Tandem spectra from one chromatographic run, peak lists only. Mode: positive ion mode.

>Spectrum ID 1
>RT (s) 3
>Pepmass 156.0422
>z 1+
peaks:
55.9352 ... 24
72.9378 ... 594
73.9382 ... 43
74.0970 ... 155
74.9382 ... 67
90.9482 ... 257
92.9487 ... 28
108.9588 ... 58
113.9079 ... 19
113.9639 ... 768
114.9655 ... 69
115.9642 ... 148
116.0014 ... 18
130.0629 ... 114
131.9744 ... 417
132.9770 ... 26
133.9750 ... 92
156.0420 ... 999
$$$$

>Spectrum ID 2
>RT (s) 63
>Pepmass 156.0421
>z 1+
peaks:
55.9352 ... 21
56.9654 ... 16
72.9377 ... 765
73.9382 ... 66
74.0971 ... 121
74.9380 ... 61
90.9482 ... 296
108.9583 ... 98
113.9639 ... 995
114.9654 ... 90
115.9644 ... 207
130.0629 ... 127
131.9743 ... 669
132.9758 ... 83
133.9745 ... 79
149.9855 ... 23
156.0420 ... 999
$$$$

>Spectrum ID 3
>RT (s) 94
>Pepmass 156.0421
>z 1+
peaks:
55.9352 ... 35
56.9655 ... 24
72.9378 ... 616
73.9380 ... 38
74.0970 ... 169
74.9380 ... 63
90.9483 ... 262
108.9585 ... 70
113.9639 ... 829
114.9658 ... 62
115.9643 ... 181
130.0629 ... 100
131.9743 ... 570
132.9587 ... 26
132.9763 ... 60
133.9747 ... 62
143.8632 ... 20
156.0421 ... 999
$$$$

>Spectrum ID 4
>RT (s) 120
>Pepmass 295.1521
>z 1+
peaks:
71.9653 ... 57
73.8979 ... 49
85.9446 ... 53
96.0738 ... 54
123.0420 ... 134
140.9474 ... 55
181.0840 ... 55
207.0992 ... 79
237.1095 ... 226
295.1515 ... 999
$$$$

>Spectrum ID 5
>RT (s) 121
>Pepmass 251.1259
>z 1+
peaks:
59.0498 ... 92
88.9741 ... 61
125.0595 ... 103
191.0711 ... 128
193.0838 ... 205
199.2221 ... 69
205.1224 ... 86
233.1128 ... 71
251.1251 ... 999
$$$$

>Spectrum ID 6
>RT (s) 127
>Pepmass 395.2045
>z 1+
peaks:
59.0762 ... 60
76.9444 ... 61
123.0424 ... 86
123.0819 ... 86
125.0210 ... 88
193.0831 ... 165
209.0787 ... 102
223.0946 ... 85
240.3040 ... 75
251.1248 ... 132
307.1523 ... 85
307.1885 ... 104
348.9108 ... 75
395.2055 ... 999
$$$$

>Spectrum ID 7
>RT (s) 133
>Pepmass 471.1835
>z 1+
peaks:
109.0258 ... 18
111.0440 ... 20
127.0365 ... 14
195.0627 ... 392
196.0652 ... 19
213.0732 ... 272
227.0886 ... 44
245.1374 ... 20
267.1208 ... 30
281.0992 ... 601
282.1026 ... 42
299.1100 ... 351
300.1120 ... 21
367.1360 ... 223
368.1381 ... 17
385.1465 ... 168
386.1480 ... 10
471.1815 ... 999
$$$$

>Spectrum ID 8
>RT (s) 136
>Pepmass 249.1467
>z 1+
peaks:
81.0703 ... 68
93.0707 ... 92
95.0861 ... 74
107.0857 ... 146
109.0651 ... 79
109.1012 ... 89
119.0856 ... 97
121.1008 ... 93
123.0808 ... 76
133.1015 ... 65
137.0955 ... 68
149.0961 ... 89
175.1482 ... 69
203.1796 ... 94
207.1357 ... 95
226.9533 ... 71
231.1379 ... 94
249.1465 ... 999
$$$$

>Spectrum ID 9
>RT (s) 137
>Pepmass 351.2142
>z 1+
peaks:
62.9034 ... 28
97.0654 ... 35
123.0418 ... 63
213.1667 ... 38
263.1960 ... 74
277.1404 ... 46
291.1560 ... 72
293.1390 ... 55
293.1722 ... 56
333.2032 ... 93
351.2141 ... 999
$$$$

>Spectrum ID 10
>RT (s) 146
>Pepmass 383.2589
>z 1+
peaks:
121.0624 ... 64
123.0419 ... 46
137.0576 ... 86
264.2854 ... 37
307.0556 ... 37
365.2465 ... 93
383.2589 ... 999
$$$$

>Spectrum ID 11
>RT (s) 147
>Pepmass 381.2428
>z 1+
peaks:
123.0407 ... 22
129.0482 ... 61
145.0424 ... 73
150.1651 ... 29
171.0633 ... 32
255.1132 ... 22
279.1957 ... 22
299.3349 ... 25
359.1533 ... 26
381.2433 ... 999
$$$$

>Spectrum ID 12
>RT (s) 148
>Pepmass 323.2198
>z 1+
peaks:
81.0704 ... 38
83.0859 ... 27
91.0582 ... 26
95.0857 ... 26
98.9847 ... 31
109.1013 ... 41
123.1172 ... 27
221.1508 ... 47
249.1813 ... 23
267.9988 ... 30
282.0511 ... 73
283.0511 ... 23
284.0312 ... 132
285.0275 ... 71
299.0622 ... 154
300.0620 ... 999
301.0588 ... 450
323.2190 ... 113
$$$$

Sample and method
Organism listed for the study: Rattus norvegicus
MS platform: Q Exactive
Preparation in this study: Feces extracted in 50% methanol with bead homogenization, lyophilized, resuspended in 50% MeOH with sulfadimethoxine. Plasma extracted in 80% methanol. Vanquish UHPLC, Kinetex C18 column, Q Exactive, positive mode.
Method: wash method
Project: ONR Primary - Stool and Plasma
Tags: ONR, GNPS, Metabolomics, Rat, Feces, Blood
